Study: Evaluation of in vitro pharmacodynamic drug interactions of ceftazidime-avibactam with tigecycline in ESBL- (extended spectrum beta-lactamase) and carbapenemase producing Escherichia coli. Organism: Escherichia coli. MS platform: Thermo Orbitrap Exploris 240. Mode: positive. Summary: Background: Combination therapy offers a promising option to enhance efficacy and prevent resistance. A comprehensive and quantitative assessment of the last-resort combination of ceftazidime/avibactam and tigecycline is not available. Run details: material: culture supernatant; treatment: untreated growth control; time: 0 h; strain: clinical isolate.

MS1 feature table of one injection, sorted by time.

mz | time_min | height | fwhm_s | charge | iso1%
267.095 | 10.35 | 1.3e6 | 10 | - | -
70.064 | 10.35 | 1.1e6 | 16 | - | -
755.355 | 10.35 | 1.0e6 | 9 | 1 | 29
591.297 | 10.35 | 9.8e5 | 7 | 1 | 37
356.143 | 10.35 | 7.9e5 | 6 | 1 | 16
536.307 | 10.37 | 8.1e5 | 7 | 1 | 38
343.172 | 10.37 | 5.9e5 | 10 | - | -
460.313 | 10.38 | 6.9e6 | 10 | 1 | 20
233.956 | 10.38 | 8.2e5 | 6 | - | -
604.282 | 10.38 | 7.8e5 | 14 | 1 | 28
526.342 | 10.38 | 6.9e5 | 26 | - | -
237.963 | 10.38 | 6.6e5 | 6 | - | -
112.087 | 10.38 | 6.3e5 | 25 | - | -
475.239 | 10.40 | 1.2e6 | 6 | 1 | 25
256.165 | 10.41 | 2.4e6 | 8 | 1 | 15
120.081 | 10.41 | 1.6e6 | 16 | - | -
318.166 | 10.41 | 1.0e6 | 6 | 1 | 17
199.082 | 10.41 | 7.1e5 | 6 | - | -
361.172 | 10.41 | 6.7e5 | 6 | - | -
428.210 | 10.41 | 6.3e5 | 8 | 2 | 28
120.065 | 10.43 | 6.2e6 | 23 | - | -
150.058 | 10.43 | 4.4e6 | 8 | - | -
276.107 | 10.43 | 3.5e6 | 6 | 1 | 14
323.184 | 10.43 | 1.4e6 | 8 | - | -
409.255 | 10.43 | 6.9e5 | 7 | - | -
517.287 | 10.43 | 6.7e5 | 8 | - | -
118.086 | 10.44 | 7.3e6 | 18 | - | -
90.055 | 10.44 | 5.5e6 | 4 | - | -
72.081 | 10.44 | 4.5e6 | 12 | - | -
104.070 | 10.44 | 4.2e6 | 11 | - | -
100.076 | 10.44 | 1.0e6 | 104 | - | -
191.102 | 10.46 | 2.3e6 | 7 | - | -
74.060 | 10.46 | 1.7e6 | 10 | - | -
428.287 | 10.46 | 9.0e5 | 14 | - | -
173.092 | 10.46 | 8.4e5 | 11 | - | -
322.197 | 10.46 | 6.4e5 | 6 | - | -
168.077 | 10.47 | 4.5e6 | 7 | 1 | 8
244.129 | 10.47 | 3.6e6 | 7 | 1 | 11
586.282 | 10.47 | 2.7e6 | 10 | 1 | 28
227.655 | 10.47 | 1.4e6 | 20 | - | -
372.187 | 10.47 | 1.2e6 | 7 | 1 | 19
258.156 | 10.47 | 8.1e5 | 8 | 1 | 12
485.235 | 10.47 | 6.9e5 | 14 | 1 | 21
150.058 | 10.49 | 4.5e6 | 7 | - | -
231.097 | 10.49 | 4.3e6 | 6 | 1 | 9
467.261 | 10.49 | 1.4e6 | 8 | 1 | 28
229.129 | 10.50 | 1.8e6 | 8 | 1 | 12
227.102 | 10.52 | 3.0e6 | 15 | - | -
230.150 | 10.52 | 8.4e5 | 8 | - | -
244.165 | 10.52 | 8.1e5 | 7 | - | -
106.050 | 10.53 | 5.6e6 | 7 | - | -
311.124 | 10.53 | 3.0e6 | 7 | 1 | 17
293.113 | 10.53 | 2.0e6 | 7 | 1 | 14
346.161 | 10.53 | 7.2e5 | 7 | 1 | 24
275.135 | 10.53 | 5.9e5 | 7 | - | -
147.076 | 10.55 | 3.4e6 | 15 | 1 | 7
230.113 | 10.55 | 1.0e6 | 8 | - | -
520.276 | 10.56 | 9.2e5 | 17 | 1 | 36
203.103 | 10.58 | 1.7e6 | 9 | - | -
581.814 | 10.58 | 9.3e5 | 13 | 2 | 69
359.265 | 10.58 | 7.8e5 | 12 | 1 | 23
556.272 | 10.58 | 7.3e5 | 13 | 1 | 30
511.323 | 10.58 | 7.3e5 | 11 | 1 | 24
458.297 | 10.58 | 6.5e5 | 8 | 1 | 34
74.060 | 10.60 | 1.7e6 | 28 | - | -
343.234 | 10.60 | 1.2e6 | 32 | 1 | 19
562.271 | 10.60 | 9.5e5 | 7 | 1 | 23
414.198 | 10.60 | 9.3e5 | 10 | 1 | 16
150.058 | 10.61 | 4.8e6 | 11 | - | -
72.081 | 10.61 | 3.8e6 | 6 | - | -
345.224 | 10.64 | 1.5e6 | 8 | - | -
288.188 | 10.66 | 7.2e5 | 17 | - | -
176.103 | 10.69 | 3.3e6 | 4 | - | -
323.184 | 10.71 | 1.4e6 | 9 | - | -
70.064 | 10.71 | 1.3e6 | 12 | - | -
575.398 | 10.71 | 7.8e5 | 11 | 1 | 26
310.185 | 10.71 | 7.3e5 | 14 | - | -
289.200 | 10.72 | 4.8e6 | 22 | - | -
362.156 | 10.72 | 1.0e6 | 7 | - | -
189.087 | 10.74 | 1.8e6 | 7 | 1 | 11
272.135 | 10.74 | 9.9e5 | 7 | 1 | 15
72.051 | 10.74 | 6.8e5 | 23 | - | -
288.207 | 10.75 | 5.5e6 | 16 | - | -
159.076 | 10.75 | 4.8e6 | 6 | 1 | 7
237.090 | 10.75 | 3.5e6 | 11 | - | -
288.213 | 10.75 | 2.2e6 | 15 | - | -
203.150 | 10.75 | 2.2e6 | 10 | 1 | 10
612.298 | 10.77 | 7.0e5 | 22 | - | -
120.065 | 10.78 | 4.8e6 | 22 | - | -
72.081 | 10.78 | 4.3e6 | 12 | - | -
274.187 | 10.78 | 3.8e6 | 10 | 1 | 13
288.211 | 10.78 | 2.1e6 | 19 | - | -
376.171 | 10.78 | 7.9e5 | 16 | 1 | 25
104.070 | 10.80 | 3.8e6 | 36 | - | -
603.334 | 10.80 | 2.9e6 | 7 | 1 | 34
120.081 | 10.80 | 1.9e6 | 305 | - | -
372.237 | 10.80 | 8.1e5 | 7 | - | -
467.261 | 10.81 | 1.0e6 | 7 | 1 | 26
122.083 | 10.81 | 8.2e5 | 6 | - | -
260.187 | 10.83 | 1.0e6 | 20 | - | -
389.119 | 10.83 | 8.0e5 | 6 | - | -
330.177 | 10.84 | 1.7e6 | 7 | 1 | 16
84.044 | 10.86 | 6.4e6 | 3 | - | -
150.058 | 10.86 | 4.1e6 | 17 | - | -
457.240 | 10.88 | 4.7e6 | 6 | 1 | 18
72.081 | 10.88 | 4.1e6 | 12 | - | -
346.183 | 10.88 | 1.6e6 | 6 | - | -
403.230 | 10.88 | 1.1e6 | 6 | - | -
414.198 | 10.89 | 1.1e6 | 9 | - | -
290.134 | 10.89 | 5.8e5 | 7 | - | -
267.101 | 10.91 | 6.0e6 | 8 | 1 | 12
148.064 | 10.91 | 3.3e6 | 6 | - | -
148.056 | 10.91 | 3.0e6 | 5 | - | -
343.172 | 10.91 | 2.4e6 | 6 | 1 | 17
495.078 | 10.92 | 1.5e6 | 7 | - | -
297.108 | 10.92 | 1.1e6 | 7 | - | -
218.125 | 10.94 | 4.2e6 | 7 | 1 | 9
375.224 | 10.94 | 2.0e6 | 12 | 1 | 22
131.034 | 10.94 | 1.4e6 | 8 | - | -
290.210 | 10.94 | 1.1e6 | 6 | - | -
451.266 | 10.94 | 5.9e5 | 8 | - | -
153.077 | 10.95 | 1.6e6 | 8 | - | -
556.319 | 10.95 | 1.3e6 | 10 | 1 | 24
85.028 | 10.95 | 8.4e5 | 7 | - | -
148.064 | 10.97 | 4.5e6 | 7 | 1 | 20
476.282 | 10.97 | 1.3e6 | 8 | - | -
295.178 | 10.97 | 7.5e5 | 8 | - | -
277.155 | 10.97 | 6.9e5 | 6 | - | -
244.129 | 10.98 | 1.3e6 | 5 | - | -
148.066 | 10.98 | 1.2e6 | 11 | - | -
243.170 | 11.00 | 4.9e6 | 7 | 1 | 12
261.194 | 11.00 | 3.3e6 | 6 | - | -
129.102 | 11.00 | 2.2e6 | 6 | - | -
519.386 | 11.00 | 1.7e6 | 4 | 1 | 23
84.079 | 11.00 | 1.6e6 | 7 | - | -
84.081 | 11.00 | 1.2e6 | 8 | - | -
65.050 | 11.00 | 8.9e5 | 5 | - | -
282.179 | 11.00 | 8.3e5 | 7 | - | -
84.080 | 11.00 | 7.6e5 | 5 | - | -
228.417 | 11.00 | 7.4e5 | 12 | - | -
428.261 | 11.02 | 1.4e6 | 8 | 1 | 36
299.100 | 11.02 | 1.3e6 | 17 | - | -
361.701 | 11.02 | 1.2e6 | 7 | 2 | 37
502.298 | 11.02 | 1.0e6 | 8 | 1 | 21
416.177 | 11.02 | 1.0e6 | 6 | - | -
177.087 | 11.03 | 3.5e6 | 6 | 1 | 6
376.171 | 11.03 | 1.7e6 | 8 | - | -
60.044 | 11.03 | 1.1e6 | 49 | - | -
246.181 | 11.03 | 8.5e5 | 7 | - | -
456.209 | 11.03 | 8.4e5 | 15 | - | -
159.076 | 11.03 | 7.5e5 | 6 | - | -
748.372 | 11.03 | 6.9e5 | 8 | - | -
442.229 | 11.05 | 7.5e5 | 7 | - | -
345.249 | 11.06 | 7.0e6 | 7 | 1 | 16
528.313 | 11.06 | 5.1e6 | 7 | 1 | 24
499.298 | 11.06 | 4.2e6 | 6 | 1 | 21
415.193 | 11.06 | 1.7e6 | 6 | 1 | 15
488.307 | 11.06 | 1.5e6 | 7 | 1 | 25
514.298 | 11.06 | 8.7e5 | 11 | - | -
568.272 | 11.06 | 8.4e5 | 16 | - | -
201.087 | 11.06 | 8.3e5 | 7 | - | -
409.244 | 11.08 | 5.3e6 | 8 | 1 | 20
70.065 | 11.08 | 4.7e6 | 18 | - | -
260.160 | 11.08 | 1.9e6 | 8 | 1 | 13
343.234 | 11.08 | 1.9e6 | 32 | 1 | 18
485.308 | 11.08 | 9.1e5 | 8 | 1 | 25
388.171 | 11.08 | 8.9e5 | 8 | 1 | 23
737.357 | 11.08 | 8.6e5 | 8 | 1 | 38
612.345 | 11.08 | 8.4e5 | 9 | - | -
458.297 | 11.09 | 2.0e6 | 7 | 1 | 28
362.156 | 11.09 | 1.2e6 | 6 | 1 | 21
584.267 | 11.09 | 6.0e5 | 13 | - | -
331.234 | 11.11 | 3.6e6 | 8 | 1 | 17
302.171 | 11.11 | 3.2e6 | 10 | 1 | 14
203.139 | 11.11 | 1.1e6 | 27 | 1 | 9
189.087 | 11.11 | 7.8e5 | 6 | - | -
319.140 | 11.12 | 5.5e6 | 9 | 1 | 14
120.065 | 11.12 | 4.6e6 | 6 | - | -
72.081 | 11.12 | 3.9e6 | 37 | - | -
354.115 | 11.12 | 1.9e6 | 8 | 1 | 17
412.171 | 11.14 | 5.2e6 | 6 | 1 | 19
618.324 | 11.14 | 2.2e6 | 13 | 1 | 35
499.251 | 11.14 | 1.4e6 | 6 | 1 | 13
446.243 | 11.14 | 1.3e6 | 11 | 1 | 18
610.282 | 11.14 | 1.3e6 | 29 | - | -
324.119 | 11.14 | 9.5e5 | 8 | 1 | 15
543.240 | 11.14 | 8.4e5 | 10 | 1 | 25
446.735 | 11.15 | 2.1e6 | 11 | 2 | 51
343.161 | 11.15 | 1.6e6 | 19 | 1 | 18
354.177 | 11.15 | 8.1e5 | 8 | 1 | 16
190.118 | 11.17 | 3.3e6 | 6 | 1 | 7
201.984 | 11.17 | 1.2e6 | 6 | - | -
173.092 | 11.17 | 8.6e5 | 8 | - | -
231.097 | 11.17 | 6.3e5 | 14 | - | -
390.211 | 11.19 | 1.6e6 | 9 | 2 | 39
389.239 | 11.19 | 1.3e6 | 8 | 1 | 16
274.212 | 11.20 | 2.0e6 | 9 | 1 | 14
242.186 | 11.20 | 1.9e6 | 11 | 1 | 17
603.334 | 11.20 | 1.7e6 | 15 | 1 | 30
288.192 | 11.20 | 1.4e6 | 10 | - | -
260.207 | 11.20 | 7.9e5 | 5 | - | -
473.282 | 11.20 | 6.2e5 | 7 | - | -
86.096 | 11.25 | 6.7e6 | 119 | - | -
150.058 | 11.25 | 4.1e6 | 11 | - | -
375.224 | 11.25 | 3.1e6 | 7 | 1 | 18
289.200 | 11.25 | 3.1e6 | 7 | - | -
118.086 | 11.26 | 6.2e6 | 43 | - | -
90.055 | 11.26 | 5.1e6 | 42 | - | -
120.065 | 11.26 | 4.4e6 | 42 | - | -
376.171 | 11.26 | 3.7e6 | 8 | 1 | 18
74.060 | 11.26 | 1.4e6 | 16 | - | -
225.123 | 11.26 | 9.5e5 | 14 | - | -
690.402 | 11.26 | 7.3e5 | 9 | 1 | 35
201.087 | 11.28 | 5.0e6 | 6 | 1 | 9
387.187 | 11.28 | 1.5e6 | 12 | 1 | 18
604.282 | 11.28 | 9.9e5 | 7 | 1 | 31
625.341 | 11.29 | 5.2e6 | 9 | 1 | 29
342.177 | 11.29 | 3.7e6 | 8 | 1 | 15
313.174 | 11.31 | 3.0e6 | 7 | 2 | 30
665.361 | 11.31 | 7.2e5 | 6 | 1 | 43
207.097 | 11.32 | 4.3e6 | 6 | 1 | 8
375.206 | 11.32 | 1.7e6 | 11 | 1 | 18
317.218 | 11.32 | 1.7e6 | 8 | 1 | 15
334.180 | 11.32 | 1.5e6 | 8 | 2 | 34
189.087 | 11.32 | 1.3e6 | 6 | - | -
388.183 | 11.32 | 8.6e5 | 7 | - | -
223.075 | 11.32 | 8.2e5 | 7 | - | -
240.098 | 11.32 | 7.7e5 | 6 | - | -
156.149 | 11.32 | 5.9e5 | 12 | - | -
584.340 | 11.34 | 1.2e6 | 11 | 1 | 29
746.382 | 11.34 | 1.1e6 | 9 | 1 | 39
641.376 | 11.34 | 9.2e5 | 16 | 1 | 32
321.192 | 11.34 | 7.3e5 | 13 | 2 | 46
330.202 | 11.34 | 6.5e5 | 8 | - | -
410.164 | 11.34 | 6.3e5 | 6 | - | -
601.341 | 11.35 | 1.6e6 | 7 | 1 | 25
70.065 | 11.37 | 4.7e6 | 12 | - | -
150.058 | 11.37 | 4.2e6 | 6 | - | -
104.070 | 11.37 | 3.3e6 | 19 | - | -
375.235 | 11.39 | 9.6e5 | 9 | 1 | 19
558.324 | 11.40 | 2.5e6 | 7 | 1 | 23
218.113 | 11.40 | 2.0e6 | 7 | - | -
486.292 | 11.40 | 1.6e6 | 7 | 1 | 24
177.087 | 11.40 | 1.3e6 | 6 | - | -
241.079 | 11.42 | 1.4e6 | 6 | 1 | 10
320.145 | 11.42 | 8.9e5 | 8 | - | -
417.245 | 11.42 | 7.3e5 | 13 | 1 | 18
440.237 | 11.43 | 1.1e6 | 18 | 1 | 11
156.077 | 11.45 | 7.9e5 | 10 | - | -
256.142 | 11.45 | 6.6e5 | 9 | - | -
237.134 | 11.45 | 6.0e5 | 10 | - | -
150.058 | 11.46 | 4.1e6 | 8 | - | -
148.060 | 11.46 | 3.6e6 | 8 | - | -
356.193 | 11.46 | 7.5e5 | 15 | 1 | 17
277.127 | 11.46 | 6.9e5 | 11 | - | -
276.119 | 11.46 | 6.0e5 | 5 | - | -
403.230 | 11.48 | 4.0e6 | 8 | 1 | 19
376.171 | 11.48 | 8.0e5 | 7 | 1 | 19
408.222 | 11.48 | 7.2e5 | 8 | 2 | 32
261.194 | 11.49 | 1.6e6 | 6 | - | -
517.225 | 11.49 | 7.6e5 | 9 | - | -
166.086 | 11.51 | 7.0e6 | 14 | - | -
476.282 | 11.51 | 5.4e6 | 7 | 1 | 20
90.055 | 11.51 | 4.5e6 | 5 | - | -
70.065 | 11.51 | 4.3e6 | 6 | - | -
402.246 | 11.51 | 5.9e5 | 16 | - | -
472.215 | 11.52 | 1.3e6 | 6 | 1 | 17
440.166 | 11.52 | 1.1e6 | 6 | 1 | 18
278.153 | 11.52 | 7.1e5 | 11 | - | -
643.352 | 11.52 | 6.5e5 | 7 | 1 | 32
564.238 | 11.52 | 6.4e5 | 11 | 1 | 32
259.129 | 11.52 | 6.1e5 | 9 | 1 | 24
104.070 | 11.55 | 2.9e6 | 50 | - | -
519.386 | 11.55 | 2.0e6 | 9 | 1 | 25
542.256 | 11.55 | 1.9e6 | 13 | 1 | 25
74.060 | 11.55 | 1.3e6 | 6 | - | -
282.179 | 11.55 | 9.9e5 | 11 | 1 | 17
226.082 | 11.55 | 9.0e5 | 9 | - | -
242.186 | 11.57 | 3.2e6 | 17 | 1 | 15
207.097 | 11.57 | 2.5e6 | 7 | 1 | 9
261.194 | 11.57 | 2.4e6 | 9 | 1 | 7
602.325 | 11.57 | 1.5e6 | 7 | - | -
485.235 | 11.57 | 1.2e6 | 16 | - | -
253.085 | 11.57 | 1.1e6 | 12 | - | -
86.095 | 11.57 | 6.6e5 | 15 | - | -
294.167 | 11.59 | 1.3e6 | 12 | 1 | 15
604.282 | 11.59 | 6.0e5 | 6 | - | -
90.055 | 11.60 | 4.5e6 | 17 | - | -
597.335 | 11.60 | 4.3e6 | 9 | 1 | 27
810.361 | 11.60 | 2.3e6 | 10 | 1 | 36
554.304 | 11.60 | 1.8e6 | 7 | 1 | 21
416.166 | 11.60 | 7.1e5 | 10 | 1 | 15
630.272 | 11.60 | 6.2e5 | 9 | 1 | 45
118.086 | 11.62 | 5.7e6 | 24 | - | -
205.082 | 11.62 | 2.9e6 | 7 | 1 | 8
260.187 | 11.62 | 1.9e6 | 15 | - | -
260.189 | 11.62 | 1.8e6 | 9 | - | -
379.209 | 11.62 | 8.9e5 | 10 | 1 | 21
352.063 | 11.62 | 8.6e5 | 6 | - | -
150.058 | 11.63 | 4.3e6 | 14 | - | -
262.204 | 11.63 | 1.4e6 | 15 | - | -
357.249 | 11.63 | 1.1e6 | 16 | 1 | 22
147.113 | 11.63 | 8.9e5 | 49 | - | -
248.124 | 11.63 | 6.8e5 | 8 | - | -
497.208 | 11.65 | 1.9e6 | 5 | 1 | 18
74.060 | 11.65 | 1.6e6 | 46 | - | -
514.287 | 11.65 | 8.7e5 | 8 | 1 | 25
287.064 | 11.65 | 6.0e5 | 6 | - | -
508.297 | 11.65 | 5.9e5 | 7 | - | -
271.090 | 11.66 | 3.8e6 | 6 | 1 | 9
275.191 | 11.66 | 9.9e5 | 8 | - | -
250.105 | 11.66 | 9.2e5 | 7 | - | -
423.223 | 11.68 | 6.6e6 | 6 | 1 | 21
375.224 | 11.68 | 3.6e6 | 7 | 1 | 18
213.087 | 11.68 | 8.2e5 | 6 | - | -
504.277 | 11.69 | 2.1e6 | 8 | 1 | 23
418.218 | 11.71 | 2.7e6 | 10 | 1 | 20
417.245 | 11.71 | 2.3e6 | 10 | - | -
497.282 | 11.71 | 1.9e6 | 7 | 1 | 21
88.039 | 11.71 | 1.0e6 | 6 | - | -
350.156 | 11.71 | 8.8e5 | 7 | - | -
374.156 | 11.72 | 1.5e6 | 7 | 1 | 18
347.229 | 11.72 | 1.2e6 | 9 | - | -
376.171 | 11.72 | 1.1e6 | 6 | 1 | 15
257.161 | 11.72 | 1.1e6 | 6 | 2 | 32
444.172 | 11.72 | 1.0e6 | 6 | 1 | 20
102.055 | 11.72 | 9.1e5 | 47 | - | -
573.251 | 11.72 | 8.1e5 | 11 | 1 | 23
471.292 | 11.72 | 7.2e5 | 11 | - | -
366.202 | 11.72 | 5.8e5 | 6 | - | -
299.100 | 11.74 | 5.6e6 | 9 | 1 | 10
249.145 | 11.74 | 3.4e6 | 6 | 2 | 22
362.156 | 11.74 | 2.0e6 | 13 | 1 | 15
317.145 | 11.74 | 1.0e6 | 8 | 1 | 17
187.071 | 11.74 | 8.1e5 | 8 | - | -
192.087 | 11.74 | 7.4e5 | 9 | - | -
189.087 | 11.74 | 6.8e5 | 8 | - | -
157.080 | 11.75 | 3.0e6 | 3 | - | -
184.073 | 11.75 | 2.5e6 | 9 | 1 | 6
553.291 | 11.75 | 1.4e6 | 8 | 2 | 65
373.172 | 11.75 | 9.6e5 | 6 | 1 | 19
346.221 | 11.75 | 7.7e5 | 5 | - | -
382.172 | 11.75 | 6.0e5 | 9 | - | -
319.993 | 11.77 | 1.7e6 | 8 | - | -
453.031 | 11.79 | 2.1e6 | 6 | 1 | 18
70.029 | 11.79 | 1.7e6 | 6 | - | -
427.182 | 11.79 | 1.3e6 | 17 | 1 | 23
331.234 | 11.79 | 1.1e6 | 6 | 1 | 16
156.072 | 11.79 | 7.4e5 | 6 | - | -
74.024 | 11.80 | 6.3e6 | 6 | 1 | 3
416.159 | 11.80 | 2.6e6 | 6 | 1 | 16
138.058 | 11.80 | 6.6e5 | 6 | - | -
586.068 | 11.80 | 5.9e5 | 6 | - | -
217.082 | 11.82 | 6.5e5 | 11 | - | -
306.159 | 11.83 | 6.8e6 | 5 | 1 | 10
411.217 | 11.85 | 3.3e6 | 19 | 1 | 13
156.082 | 11.85 | 9.7e5 | 11 | - | -
156.072 | 11.86 | 1.9e6 | 6 | - | -
526.298 | 11.88 | 7.4e5 | 8 | 1 | 17
375.235 | 11.89 | 8.7e5 | 16 | 1 | 24
452.202 | 11.89 | 6.6e5 | 6 | 1 | 28
294.167 | 11.91 | 4.3e6 | 11 | 1 | 16
157.074 | 11.91 | 2.6e6 | 10 | - | -
361.244 | 11.91 | 8.3e5 | 9 | - | -
448.182 | 11.91 | 7.4e5 | 9 | - | -
205.082 | 11.92 | 4.1e6 | 6 | 1 | 11
163.071 | 11.92 | 1.9e6 | 6 | - | -
187.071 | 11.92 | 6.3e5 | 7 | - | -
86.096 | 11.94 | 6.1e6 | 6 | - | -
275.184 | 11.94 | 2.2e6 | 8 | - | -
70.064 | 11.94 | 7.7e5 | 9 | - | -
821.425 | 11.94 | 7.1e5 | 12 | 1 | 35
158.081 | 11.95 | 8.4e5 | 14 | - | -
235.119 | 11.97 | 4.0e6 | 9 | 1 | 10
175.144 | 11.97 | 3.0e6 | 7 | 1 | 10
254.127 | 11.97 | 8.9e5 | 9 | - | -
115.088 | 11.97 | 7.1e5 | 14 | - | -
95.060 | 11.97 | 6.2e5 | 14 | - | -
411.719 | 11.99 | 1.4e6 | 17 | - | -
414.271 | 11.99 | 8.5e5 | 12 | 1 | 16
498.303 | 11.99 | 8.4e5 | 6 | - | -
469.277 | 12.00 | 1.0e6 | 6 | 1 | 28
331.234 | 12.00 | 9.1e5 | 6 | 1 | 17
189.160 | 12.02 | 6.5e6 | 6 | 1 | 11
491.355 | 12.03 | 4.7e6 | 6 | 1 | 27
375.224 | 12.05 | 6.8e6 | 11 | 1 | 21
90.055 | 12.05 | 4.4e6 | 17 | - | -
362.156 | 12.05 | 4.2e6 | 6 | 1 | 18
247.178 | 12.05 | 3.3e6 | 7 | 1 | 8
129.102 | 12.05 | 1.4e6 | 9 | - | -
84.081 | 12.05 | 1.2e6 | 9 | - | -
479.225 | 12.05 | 8.2e5 | 30 | - | -
84.079 | 12.05 | 7.8e5 | 8 | - | -
61.546 | 12.05 | 6.8e5 | 7 | - | -
491.198 | 12.05 | 6.1e5 | 6 | - | -
643.340 | 12.06 | 1.5e6 | 7 | 1 | 32
118.086 | 12.08 | 5.7e6 | 29 | - | -
423.224 | 12.08 | 1.0e6 | 6 | 1 | 22
299.100 | 12.09 | 6.0e6 | 10 | 1 | 10
86.096 | 12.09 | 5.6e6 | 9 | - | -
